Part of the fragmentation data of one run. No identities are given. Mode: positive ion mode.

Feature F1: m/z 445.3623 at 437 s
          MZ     Int. (%)
-------------------------
     97.0706            8
    125.1069            4
    135.0905            4
    149.0711           10
    163.0928            8
    165.0695           84
    166.0715            9
    177.0710            9
    191.0875           12
    203.0874            5
    203.1263            4
    204.0947            4
    205.1037           27
    231.1198            8
    427.3501          100
    428.3540           26
    429.3572            5
    443.2164            4

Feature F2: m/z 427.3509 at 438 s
          MZ     Int. (%)
-------------------------
     81.0369            3
     83.0544            5
     97.0710            4
    111.0914            4
    123.0904            4
    137.0713            4
    149.0725            7
    163.0911            4
    165.0696          100
    166.0723           11
    177.0693            6
    191.0865           10
    203.0885            6
    205.1039           11
    231.1228            4
    345.2704            7
    409.3397            8
    427.3511           75

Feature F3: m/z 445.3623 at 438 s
          MZ     Int. (%)
-------------------------
     83.0547            9
     97.0728            7
    111.0898            5
    149.0740           10
    149.1095            4
    163.0906            5
    165.0688           90
    166.0736            8
    176.0615            5
    177.0700            8
    191.0871           10
    203.0905           10
    205.1038           11
    371.2852            5
    427.3503          100
    428.3533           40
    429.3588            5
    445.3645            7

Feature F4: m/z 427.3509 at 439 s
          MZ     Int. (%)
-------------------------
     83.0548            8
    119.0585            8
    133.0768            8
    149.1087           11
    163.1252            9
    165.0694           99
    175.1279           10
    177.1425           14
    189.1446           13
    191.0875           10
    201.1450           13
    203.0897           10
    205.1038            9
    207.1564            9
    215.1615           11
    409.3394           45
    410.3373            9
    427.3515          100

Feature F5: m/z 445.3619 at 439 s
          MZ     Int. (%)
-------------------------
     83.0529            7
     95.0555            8
    135.0947            6
    137.0711            6
    163.0871           10
    165.0690          100
    166.0679            7
    177.0683            6
    203.0897           17
    205.1042           10
    345.2695            7
    385.2702           10
    410.3419            6
    427.3511           76
    428.3589           29
    443.3452            8
    443.3836            6
    445.3672            6

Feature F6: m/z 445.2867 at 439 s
          MZ     Int. (%)
-------------------------
     83.0540            1
     95.0566            1
    109.0741            1
    124.9971            1
    133.0747            1
    149.0733            1
    165.0702            9
    166.0750            2
    177.0764            1
    183.0212            1
    385.2656            3
    425.3683            1
    427.3512           12
    428.3523            3
    443.2185            2
    443.3449            5
    443.3880            1
    445.2865          100

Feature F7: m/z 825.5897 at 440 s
          MZ     Int. (%)
-------------------------
    124.9955            5
    171.0949            1
    180.0809            1
    385.1957            1
    385.2621            6
    386.2692            2
    403.2767           34
    404.2784            5
    441.3057            1
    443.2735            2
    445.2870          100
    446.2928           30
    447.2878            6
    448.2930            1
    566.5502            7
    748.5703            1
    821.5212            2
    823.5782            3

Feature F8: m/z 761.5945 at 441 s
          MZ     Int. (%)
-------------------------
    377.2570            5
    378.2607            3
    381.2900           30
    382.2924            6
    383.2959            1
    403.2747          100
    404.2785           31
    405.2815            5
    406.2857            1

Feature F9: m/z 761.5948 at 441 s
          MZ     Int. (%)
-------------------------
    124.9943            1
    377.2586            3
    378.2602            1
    381.2904           14
    382.2925            3
    403.2746          100
    404.2785           30
    405.2829            4

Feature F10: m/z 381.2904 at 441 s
          MZ     Int. (%)
-------------------------
     81.0014            7
     81.0375            4
     83.0554            3
     87.0148            4
     95.0191           13
     95.0565            8
    107.0208            5
    109.0736            4
    113.0327           32
    118.0582            4
    207.1558            3
    239.1873            5
    247.2325            3
    303.2572           66
    304.2620            9
    321.2677           29
    322.2739            5
    381.2906          100

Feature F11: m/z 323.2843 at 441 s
          MZ     Int. (%)
-------------------------
     79.0221            5
     81.0378           12
     83.0524            6
     84.9973           12
     87.0134           10
     93.0386            6
     95.0198           13
     95.0571            7
    109.0374            5
    109.0719            8
    113.0323          100
    114.0396           10
    119.0599            4
    127.0517            5
    147.0940            8
    225.1662            6
    321.2683           19
    323.2842           74

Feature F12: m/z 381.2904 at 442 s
          MZ     Int. (%)
-------------------------
     81.0016           15
     87.0124            6
     95.0193           27
    113.0321           55
    114.0359            3
    121.0735            5
    135.0929            4
    207.1543            5
    221.1716            7
    225.1687            6
    239.1841            8
    247.2262            9
    285.2436            7
    303.2563          100
    304.2603           18
    321.2686           46
    322.2732           11
    381.2898           63

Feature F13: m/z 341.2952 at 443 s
          MZ     Int. (%)
-------------------------
     81.0381           65
     83.0540           46
     85.0705            7
     95.0558          100
     96.0592            5
     97.0715           39
    104.0417            6
    109.0732           57
    110.0753            5
    111.0890           26
    123.0916           25
    137.1089            9
    151.1261            7
    263.2585           18
    281.2705           33
    323.2840            7
    325.2791            5
    341.2932            8

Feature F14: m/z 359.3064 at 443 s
          MZ     Int. (%)
-------------------------
     81.0382           65
     83.0540           37
     85.0701            6
     95.0560          100
     96.0589            8
     97.0716           41
    109.0735           61
    111.0892           33
    123.0907           37
    125.1060           12
    137.1080           21
    151.1261           10
    165.1420            7
    263.2600           21
    281.2701           33
    282.2757            7
    323.2852           18
    341.2964           17

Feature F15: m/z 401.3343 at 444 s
          MZ     Int. (%)
-------------------------
     83.0535            1
     97.0718            2
    111.0888            4
    124.9942            3
    125.1057            2
    137.0353          100
    138.0385            8
    139.1251            1
    151.0523            5
    163.0539            9
    165.0701            2
    177.0702           26
    178.0734            3
    191.0876           10
    193.1037            2
    205.1046            1
    275.1888            2
    401.3340            6

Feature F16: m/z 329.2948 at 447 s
          MZ     Int. (%)
-------------------------
     81.0380           11
     83.0543           17
     95.0559           15
     97.0359            7
     97.0716           18
    109.0733           10
    111.0532            8
    111.0894           12
    121.0746           16
    135.0925           23
    149.1088           17
    163.1266           11
    247.2267           58
    248.2303           12
    265.2386           75
    266.2413           16
    311.2835          100
    312.2874           26

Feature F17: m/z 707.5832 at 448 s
          MZ     Int. (%)
-------------------------
    351.2783           36
    352.2812            7
    379.2740          100
    380.2779           23
    381.2794            4

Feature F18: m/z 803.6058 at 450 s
          MZ     Int. (%)
-------------------------
    375.2427            2
    379.2744           37
    380.2774            9
    381.2798            2
    387.2781            1
    418.3233            1
    443.2719            3
    447.3027          100
    448.3061           27
    449.3105            4

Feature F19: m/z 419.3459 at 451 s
          MZ     Int. (%)
-------------------------
     97.0713            2
    109.0369            2
    121.0390            3
    137.0351           85
    138.0386           10
    149.0740            2
    163.0535           19
    164.0572            2
    177.0704          100
    178.0756           10
    191.0871           46
    192.0902            5
    205.1041            3
    273.2054            3
    401.3344           12
    402.3358            4
    417.3304            4
    419.3428            6

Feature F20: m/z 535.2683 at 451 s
          MZ     Int. (%)
-------------------------
    405.1984            7
    406.2052            4
    407.2138            5
    419.2155            8
    420.2204            6
    421.2310            4
    433.1963            5
    433.2295            4
    434.2391            4
    435.2449            8
    436.2528            4
    437.2624            4
    447.2123           11
    448.2156            4
    449.2269            7
    507.2732            6
    509.2877            3
    535.2688          100

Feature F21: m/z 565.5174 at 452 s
          MZ     Int. (%)
-------------------------
     81.0379            6
     83.0546            8
     95.0564            7
     97.0720            8
    121.0745            7
    135.0924            9
    139.0876            7
    149.1093            7
    199.1512            6
    213.1677            6
    247.2268           21
    265.2387          100
    266.2427           19
    283.2503           64
    284.2542           13
    529.4954           15
    530.5027            6
    547.5067           13

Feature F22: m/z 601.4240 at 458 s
          MZ     Int. (%)
-------------------------
    119.0594           12
    145.0789           20
    157.0778           10
    165.0694           30
    181.1026           13
    203.1236           15
    221.1369          100
    222.1391           12
    299.1880           12
    340.2272           12
    367.2537           10
    491.3473           12
    520.3538           26
    521.3549           14
    583.4144           31
    584.4153           11
    599.4070           19
    601.4252           67

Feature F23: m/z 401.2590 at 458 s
          MZ     Int. (%)
-------------------------
    133.0789            1
    144.0566            1
    176.1239            1
    197.0624            1
    255.1937            1
    285.2419            1
    306.2767            1
    325.1452            1
    328.2491            1
    365.3133            1
    383.3139            1
    384.3305            1
    399.3182            1
    401.2591          100

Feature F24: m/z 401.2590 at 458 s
          MZ     Int. (%)
-------------------------
     95.0546            2
     97.0364            1
    109.0726            1
    120.0575            1
    121.0365            1
    127.0938            1
    161.1144            1
    197.1792            1
    209.0592            1
    275.0548            1
    285.2420            2
    381.2930            3
    383.3252            3
    399.1956            2
    399.2424            4
    399.3252            5
    399.3617            3
    401.2589          100

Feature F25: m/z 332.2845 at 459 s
          MZ     Int. (%)
-------------------------
     79.0214            1
     81.0015            2
     81.0364            1
     83.0546            2
     95.0589            1
     98.0312            3
    107.0580            1
    109.0732            2
    124.0492            2
    126.0679            1
    128.0793            1
    135.0895            1
    150.0692            1
    151.0523            7
    164.0886            1
    275.1148            1
    278.2350            1
    332.2843          100

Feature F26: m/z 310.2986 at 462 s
          MZ     Int. (%)
-------------------------
     83.0540           14
     97.0709           15
    100.0466            7
    111.0882           12
    121.0735            6
    125.0721            7
    125.1102            6
    135.0925            8
    149.1085            8
    181.1407            6
    198.1664            6
    253.2372           11
    271.2494           42
    275.2582           13
    293.2686           27
    294.2741           10
    308.2850            6
    310.3001          100

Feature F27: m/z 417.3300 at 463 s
          MZ     Int. (%)
-------------------------
     97.0350            3
    121.0733            6
    133.0770            3
    145.0765            3
    147.0927            8
    151.0535           12
    151.0880            3
    159.0931            8
    161.1100           35
    177.0683            4
    186.1174            3
    205.1038            3
    255.1961           32
    256.1971            8
    273.2083           90
    274.2102           13
    415.3466            5
    417.3287          100

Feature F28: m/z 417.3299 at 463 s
          MZ     Int. (%)
-------------------------
     97.0356            3
    121.0741            2
    145.0777            3
    147.0934            6
    151.0527           12
    152.0537            2
    159.0954            4
    161.1103           31
    162.1129            2
    173.1094            2
    191.0849            3
    255.1949           28
    256.2013            4
    273.2082           73
    274.2127           16
    285.2397            2
    415.3484            3
    417.3310          100

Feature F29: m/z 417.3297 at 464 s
          MZ     Int. (%)
-------------------------
     97.0356            8
    135.0918            8
    145.0775            8
    147.0932           17
    151.0520           88
    152.0556           10
    159.0947           10
    161.0399            7
    161.1103           57
    162.1167            8
    177.0707            9
    191.0856           19
    255.1951           53
    256.1996           13
    273.2069          100
    274.2117           24
    415.3643            9
    417.3290           96

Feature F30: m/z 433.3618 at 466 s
          MZ     Int. (%)
-------------------------
    123.0544            3
    151.0523          100
    152.0557           10
    177.0704            2
    191.0877           19
    192.0914            2
    205.1047            7
    415.3507            5
    416.3540            2
    431.2510            1
    433.3568            4

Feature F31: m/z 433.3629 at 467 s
          MZ     Int. (%)
-------------------------
     81.0364            1
    123.0541            4
    124.0567            1
    135.0564            1
    149.0734            1
    151.0519          100
    152.0562           13
    156.0793            1
    167.0488            2
    177.0714            1
    191.0876           18
    192.0884            2
    205.1036            7
    415.3512            4
    416.3518            2
    431.2537            1
    431.3453            3
    431.4031            1

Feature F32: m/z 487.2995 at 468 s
          MZ     Int. (%)
-------------------------
     85.0700           70
     86.0740            9
     99.0883           28
    100.0912            3
    113.1052           24
    127.1228           20
    141.1402           19
    155.1564           10
    165.0696           15
    166.0775            3
    169.1735           12
    183.1905            7
    225.2389           15
    427.2754            6
    484.3811            2
    485.2416            3
    485.3732           10
    487.3002          100

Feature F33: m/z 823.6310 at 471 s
          MZ     Int. (%)
-------------------------
    227.1621            2
    357.2677            4
    397.3016           23
    398.3090            4
    420.3155            2
    423.3018          100
    424.3046           34
    425.3101            4
    426.3012            3
    753.5941            2
    771.5892            2
    772.5917            2
    789.6149            2
    819.5743            4
    820.5202            2
    820.5862            3
    820.6239            2
    821.5660            2

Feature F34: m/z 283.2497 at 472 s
          MZ     Int. (%)
-------------------------
     81.0378            5
     83.0542           14
     84.0603            4
     85.0709           28
     95.0543            5
     97.0716           14
     99.0872            6
    110.9800            3
    111.0876            5
    113.0400            3
    113.1056            6
    134.0800            4
    135.0893            7
    141.1407            4
    179.1581            4
    229.1263            3
    265.2392            4
    283.2501          100

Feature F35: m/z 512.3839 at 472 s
          MZ     Int. (%)
-------------------------
     83.0541            3
     98.9566            2
    135.0948            3
    142.0025          100
    142.9149           30
    143.0068            4
    147.0937            9
    149.1120            5
    154.0617            3
    161.1092            6
    175.1310            4
    201.1454            3
    369.3445           22
    370.3451            8
    494.4103            2
    509.4221            2
    510.3502            3
    512.3768            3

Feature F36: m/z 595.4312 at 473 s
          MZ     Int. (%)
-------------------------
    121.0721            3
    142.9133            7
    217.0987            5
    279.2161            7
    316.1899           21
    317.1952            8
    345.1706            5
    403.3533            3
    470.2600            7
    513.2968           10
    558.4509            4
    575.4618            5
    576.4667            5
    577.5366            3
    592.4788            5
    593.4133           11
    593.4752            9
    595.4343          100

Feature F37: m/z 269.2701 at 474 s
          MZ     Int. (%)
-------------------------
     80.0180            5
     83.0546           61
     84.0589           10
     85.0726           28
     97.0719          100
     98.0774           14
     99.0850            6
    111.0885           70
    113.9368            5
    114.1073            5
    123.0591            9
    124.0611            5
    125.1071           22
    139.1217            5
    153.1414            4
    173.0453            5
    189.0895            6
    231.1923            6

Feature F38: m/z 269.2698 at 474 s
          MZ     Int. (%)
-------------------------
     81.0377            8
     83.0535           66
     84.0598            5
     85.0706           30
     95.0551            4
     97.0717          100
     98.0742            6
     99.0885            6
    111.0897           44
    112.0949            4
    113.1051            2
    125.1053           27
    127.1223            4
    128.1253            2
    139.1245           11
    140.1262            4
    141.1373            3
    269.2699            8

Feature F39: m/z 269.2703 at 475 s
          MZ     Int. (%)
-------------------------
     83.0544           83
     84.0557            4
     85.0699           14
     97.0717          100
     98.0777            6
     99.0876            8
    111.0894           64
    112.0913            4
    113.1069            2
    125.1062           30
    139.1238            9
    151.0413            2
    153.1403            6
    154.0613            2
    181.1714            3
    205.1867            3
    209.1712            2
    269.2715            3

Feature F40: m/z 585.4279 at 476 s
          MZ     Int. (%)
-------------------------
    119.0587           44
    121.0747           22
    133.0771           22
    145.0766           40
    157.0786           34
    159.0944           27
    175.1274           26
    221.1375           38
    299.1271           37
    352.2298           44
    438.3096           23
    491.3479           23
    504.3578          100
    505.3604           44
    567.4189           35
    568.4238           23
    583.4128           30
    585.4263           87

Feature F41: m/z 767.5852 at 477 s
          MZ     Int. (%)
-------------------------
    149.1074            3
    215.1610            3
    247.1533            4
    321.2434            3
    339.2598            5
    357.2697          100
    358.2732           25
    359.2754            4
    375.2812            7
    409.3241            5
    713.5510            7
    714.5583            3
    731.5638           10
    732.5692            4
    749.5756           13
    750.5748            9
    751.5767            3
    767.5874           10

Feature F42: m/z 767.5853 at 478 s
          MZ     Int. (%)
-------------------------
    161.1092            4
    215.1618            4
    221.1364            5
    247.1539            5
    261.1693            3
    275.1875            4
    339.2584            6
    357.2701          100
    358.2730           26
    359.2777            3
    375.2810            3
    409.3210            7
    713.5526            5
    731.5634            9
    732.5670            4
    749.5762            9
    750.5802            6
    767.5870           10

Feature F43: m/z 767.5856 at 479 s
          MZ     Int. (%)
-------------------------
    215.1621            4
    221.1363            3
    247.1532            4
    275.1866            3
    321.2460            3
    339.2583            7
    357.2698          100
    358.2733           29
    359.2770            3
    375.2810            6
    409.3223            3
    713.5527            6
    714.5559            4
    731.5650            8
    732.5671            5
    749.5759           11
    750.5756            6
    767.5858           12

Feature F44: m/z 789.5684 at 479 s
          MZ     Int. (%)
-------------------------
    357.2708            1
    358.2720            1
    397.2637           12
    398.2679            3
    403.2739            1
    407.3038            1
    409.3212            3
    415.2752           14
    416.2795            4
    417.2818            1
    433.2867            1
    787.5499            1
    789.5687          100

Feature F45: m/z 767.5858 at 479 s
          MZ     Int. (%)
-------------------------
    135.0921            3
    215.1621            4
    221.1359            4
    247.1537            4
    261.1704            4
    275.1870            3
    339.2584            7
    357.2701          100
    358.2733           27
    359.2779            3
    375.2817            4
    713.5539            5
    714.5555            3
    731.5647            9
    732.5675            5
    749.5753           11
    750.5779            6
    767.5862           10

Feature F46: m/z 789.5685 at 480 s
          MZ     Int. (%)
-------------------------
    357.2692            1
    358.2726            1
    397.2630           13
    398.2684            3
    415.2747           17
    416.2784            3
    417.2796            1
    433.2866            1
    787.5494            2
    789.5676          100

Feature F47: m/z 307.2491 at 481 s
          MZ     Int. (%)
-------------------------
     81.0414            6
     83.0160            7
     83.0530            8
     93.0396           13
     95.0578            4
    107.0595            9
    108.0616            5
    109.0735            9
    123.0896            8
    133.0754            4
    180.0816           12
    190.0803            5
    223.1045            5
    230.0898            4
    253.0715            4
    293.3205            5
    305.2862           33
    307.2504          100

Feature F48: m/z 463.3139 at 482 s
          MZ     Int. (%)
-------------------------
     81.0405            1
     93.0405            1
    135.0928            1
    153.0284            1
    213.1460            1
    261.2169            1
    276.7267            1
    339.2797            2
    349.1576            1
    417.3688            1
    460.3251            1
    460.3992            1
    461.2388            1
    461.2896            1
    461.3303            1
    461.3709            1
    463.3126          100

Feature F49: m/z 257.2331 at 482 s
          MZ     Int. (%)
-------------------------
     81.0388            3
     83.0544            3
     85.0694            5
     89.0287            5
    103.0479            8
    109.0713            2
    117.0653            3
    131.0816            2
    145.0973            4
    153.1045            3
    191.1608            3
    209.1756            2
    211.1868            4
    229.2000          100
    230.2031            7
    247.2115           19
    248.2164            3
    257.2334           22

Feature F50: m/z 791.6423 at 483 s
          MZ     Int. (%)
-------------------------
    213.1476            3
    311.1389            2
    381.1780            4
    397.2589            3
    403.2771           11
    404.2751            3
    407.3061           87
    408.2574            2
    408.3086           19
    409.3122            8
    411.1989            3
    415.2741           17
    672.4940            3
    787.5330            3
    787.5966            3
    788.5540            4
    788.6127            5
    789.5670          100

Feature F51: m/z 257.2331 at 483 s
          MZ     Int. (%)
-------------------------
     83.0534            2
     85.0697            4
     89.0302            5
     97.0345            2
     97.0703            1
    101.0298            3
    103.0471            4
    117.0671            2
    125.0697            2
    135.0919            2
    139.0885            2
    145.1070            2
    159.1235            2
    211.1866            4
    229.2002          100
    230.2034           16
    247.2143           14
    257.2339           28

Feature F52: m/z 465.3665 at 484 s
          MZ     Int. (%)
-------------------------
     93.0416            1
     95.0537            1
    119.0557            1
    135.0904            2
    181.0659            1
    183.0206            1
    185.1121            1
    213.1428            1
    215.0873            1
    221.1797            1
    261.2398            2
    347.2861            1
    403.2761            3
    404.2765            2
    447.3499            1
    463.2381            2
    463.2988           61
    465.3661          100

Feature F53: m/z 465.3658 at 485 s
          MZ     Int. (%)
-------------------------
     79.0241            2
     93.0411            1
    123.0139            1
    154.9873            3
    161.1104            2
    163.1312            1
    173.1160            1
    182.0762            1
    183.0235            3
    199.1215            1
    208.0446            1
    249.0938            1
    403.2727            4
    404.2704            1
    448.3296            2
    463.2986           51
    463.3495            4
    465.3650          100

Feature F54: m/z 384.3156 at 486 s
          MZ     Int. (%)
-------------------------
     84.9962            2
     97.0754            3
    111.0513            2
    119.0575            3
    123.0221            4
    135.0963            2
    137.0326            5
    168.8255            3
    195.1520            2
    197.0647            4
    203.1582            2
    237.0994            4
    259.1859            3
    295.1068            2
    296.3171            3
    382.3055            6
    382.4316            6
    384.3143          100

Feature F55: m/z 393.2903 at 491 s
          MZ     Int. (%)
-------------------------
     81.0383            3
    109.0751            3
    113.0379            3
    113.1028            3
    149.0003           73
    150.0023            9
    150.1107            3
    161.1118            3
    167.0099            8
    175.1273            3
    183.0834            3
    226.1025            3
    275.1508            3
    279.1423            4
    391.1309            3
    391.2024            7
    391.2939            5
    393.2923          100

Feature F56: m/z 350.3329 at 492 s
          MZ     Int. (%)
-------------------------
     81.0016            3
     81.0377            5
     82.0408            1
     84.0542            1
     86.0643            4
     93.0404            3
    112.0483            2
    123.0125            2
    138.0647            2
    147.0934            1
    167.1068            1
    221.2113            1
    280.2477            4
    299.7422            1
    312.3130            2
    331.2986            2
    348.3170           72
    350.3326          100

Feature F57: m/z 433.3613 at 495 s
          MZ     Int. (%)
-------------------------
     95.0548            8
    123.0553            8
    135.0568            8
    151.0525           84
    152.0583           18
    164.0615           24
    177.0702           16
    189.0737            9
    191.0871          100
    192.0910           11
    205.1056           16
    295.2860           18
    415.1393           11
    415.3507           59
    416.3542           20
    431.1754           30
    431.3476            8
    433.3618           17

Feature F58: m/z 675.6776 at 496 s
          MZ     Int. (%)
-------------------------
     97.0711            3
    135.0911            5
    163.1236            4
    303.2958            5
    304.2919            3
    321.3030            9
    338.2928            3
    338.3322          100
    339.3343           16
    340.3409            3
    355.2545            5
    374.2685            4
    382.3381            5
    538.5140            7
    539.5182            3
    672.5359            4
    673.3917            3
    673.4981           12

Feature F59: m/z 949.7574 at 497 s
          MZ     Int. (%)
-------------------------
    121.0753            5
    135.0928            3
    149.1092            4
    163.1276            8
    177.1415            4
    189.1466            3
    191.1573            3
    195.1218            4
    203.1623            4
    209.1360            4
    237.1697            4
    245.2115            4
    249.1694            5
    323.2632            7
    341.2735           10
    359.2857          100
    360.2873           28
    361.2866            4

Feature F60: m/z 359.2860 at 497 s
          MZ     Int. (%)
-------------------------
     81.0391           58
     95.0560           53
    107.0556           27
    109.0737           24
    110.0771           26
    121.0746           31
    122.0751           23
    135.0924           52
    147.0934           23
    149.1115           59
    163.1235           39
    177.1429           46
    181.1033           26
    213.1440           23
    249.1694           22
    341.2759           49
    357.2824           33
    359.2858          100

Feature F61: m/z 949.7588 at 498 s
          MZ     Int. (%)
-------------------------
    135.0925            2
    149.1081            3
    163.1269            2
    178.1461            2
    189.1400            3
    195.1173            6
    203.1595            3
    205.1785            2
    235.1541            3
    237.1657            3
    245.2122            2
    249.1689            2
    323.2607            3
    341.2752           12
    342.2833            4
    359.2848          100
    360.2905           25
    361.2908            3

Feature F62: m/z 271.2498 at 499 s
          MZ     Int. (%)
-------------------------
     83.0193            2
     85.0707            6
     89.0281            4
     97.0340            4
    103.0450            6
    123.0888            2
    135.0905            3
    145.0978            2
    163.1264            4
    169.0681            2
    187.1526            2
    205.1734            3
    230.1215            3
    243.2173          100
    244.2204           15
    261.2289           19
    262.2259            6
    271.2487           20

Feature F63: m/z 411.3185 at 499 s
          MZ     Int. (%)
-------------------------
     81.0377           11
     95.0558            9
    109.0733           10
    121.0747            7
    123.0535            6
    123.0890            5
    135.0920            9
    149.1097           11
    151.0524          100
    152.0552            6
    163.1266            8
    165.0694            7
    191.0880           18
    191.1628           11
    205.0994            8
    247.2252           12
    409.3047           16
    411.3161           43

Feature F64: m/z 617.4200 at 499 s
          MZ     Int. (%)
-------------------------
    163.0177           21
    227.9088           24
    245.9222           23
    253.2024           21
    257.1384           78
    267.2177           33
    285.1349           25
    287.9334           19
    317.1642           81
    331.9453           22
    334.2320          100
    348.2445           41
    455.9786           19
    475.9919           20
    540.0065           35
    600.4646           85
    601.4708           21
    615.4609           39

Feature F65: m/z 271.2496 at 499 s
          MZ     Int. (%)
-------------------------
     83.0573            1
     85.0712            4
     89.0284            4
    103.0470            7
    117.0662            3
    118.0689            2
    135.0929            2
    145.1011            2
    159.1175            3
    205.1754            2
    206.1917            1
    213.1222            1
    223.1916            2
    225.2059            5
    243.2162          100
    244.2192           19
    261.2288            8
    271.2504           30

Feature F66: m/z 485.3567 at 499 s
          MZ     Int. (%)
-------------------------
     84.9972           17
    137.0346            2
    190.0720            2
    195.0756            2
    208.0807            3
    225.0907            1
    231.1943            1
    237.0902            2
    237.1471            2
    251.1097            2
    268.2854            2
    317.8461            1
    421.2641            2
    425.3596            3
    469.4057            2
    483.3437            2
    483.3760            3
    485.3575          100

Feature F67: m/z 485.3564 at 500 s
          MZ     Int. (%)
-------------------------
     84.9985            7
     85.9985            2
    137.0363            2
    139.0497            2
    145.0775            2
    153.0348            2
    190.0828            2
    197.0632            3
    310.3074            2
    326.2730            2
    339.3001            2
    419.4163            2
    470.3880            2
    482.3773            3
    482.4106            4
    483.3661            2
    483.4194            3
    485.3574          100

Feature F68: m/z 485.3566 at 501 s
          MZ     Int. (%)
-------------------------
     84.9956            3
    107.0521            1
    122.0799            2
    137.0344            2
    209.0554            2
    313.2572            1
    341.2383            2
    369.2704            1
    426.3717            1
    442.4045            1
    481.4326            1
    482.3917            2
    482.4211            2
    483.2204            2
    483.2662            3
    483.3417            4
    483.4238            3
    485.3573          100

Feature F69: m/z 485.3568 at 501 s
          MZ     Int. (%)
-------------------------
     84.9969            5
    121.0748            2
    161.1088            1
    165.0681            1
    204.1678            1
    208.0824            1
    295.1427            1
    313.2668            1
    341.2306            3
    354.3338            1
    423.3116            1
    469.3862            1
    482.4178            3
    483.1719            1
    483.2552            3
    483.3428            7
    483.4103            2
    485.3561          100

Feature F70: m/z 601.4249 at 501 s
          MZ     Int. (%)
-------------------------
     95.0573           12
    135.0924           15
    137.0338           14
    145.0044           22
    149.1105           15
    173.1100           11
    177.0342          100
    187.1303           19
    195.0479           17
    253.2010           28
    270.2318           12
    334.2317           68
    407.3607           47
    408.3675           19
    586.4494           41
    598.4482           57
    599.4615           82
    601.4227           34

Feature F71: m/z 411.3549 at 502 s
          MZ     Int. (%)
-------------------------
     95.0563           18
    107.0580           25
    109.0740           17
    121.0747           15
    123.0894           23
    133.0767           13
    137.1089           11
    147.0931           17
    149.1095           17
    160.1058           10
    161.1092           11
    217.1739           13
    229.1817           13
    311.2605           12
    392.3450           10
    393.3409           17
    394.3476           18
    411.3554          100

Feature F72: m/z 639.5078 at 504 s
          MZ     Int. (%)
-------------------------
     84.0478            3
    129.0782            4
    147.0920            5
    209.0608            4
    280.2248            4
    336.2870            4
    338.3067           15
    339.3048            4
    349.3072            4
    379.2941            3
    382.3326            4
    622.4554            4
    623.4636            5
    636.4683            4
    636.5395           14
    637.4424           12
    637.5290            8
    639.5054          100

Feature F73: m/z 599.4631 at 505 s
          MZ     Int. (%)
-------------------------
    123.0145            2
    147.0926            2
    207.1562            2
    264.2188            2
    279.2214            2
    281.2338            2
    321.2273            2
    322.2591            4
    471.2708            2
    584.4878            2
    596.4092            3
    596.4472            6
    597.2479            2
    597.3051            2
    597.3527            3
    597.4493           70
    597.5668            2
    599.4651          100

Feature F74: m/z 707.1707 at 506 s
          MZ     Int. (%)
-------------------------
    147.0928            3
    158.0582            3
    255.1958            3
    303.1468            8
    337.2399            3
    357.0574            4
    357.2709            3
    373.0821            4
    412.2790            4
    431.0772            3
    448.1157            3
    692.5690           12
    693.5638            7
    703.5256            6
    704.5435            7
    705.4925            5
    705.5269            5
    707.1702          100

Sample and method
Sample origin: Homo sapiens
Instrument: maXis
Study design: Evaluation of a fecal sampling kit by LC-MS, comparing swab storage solutions of 95% versus 100% ethanol. Kit components (swabs, solutions) and solvents were run as blanks alongside human fecal swab samples.
Treatment: storage in 100% ethanol
Material: feces on swab
Dataset: 20200205 FecalKit LCMS Evaluation
Repository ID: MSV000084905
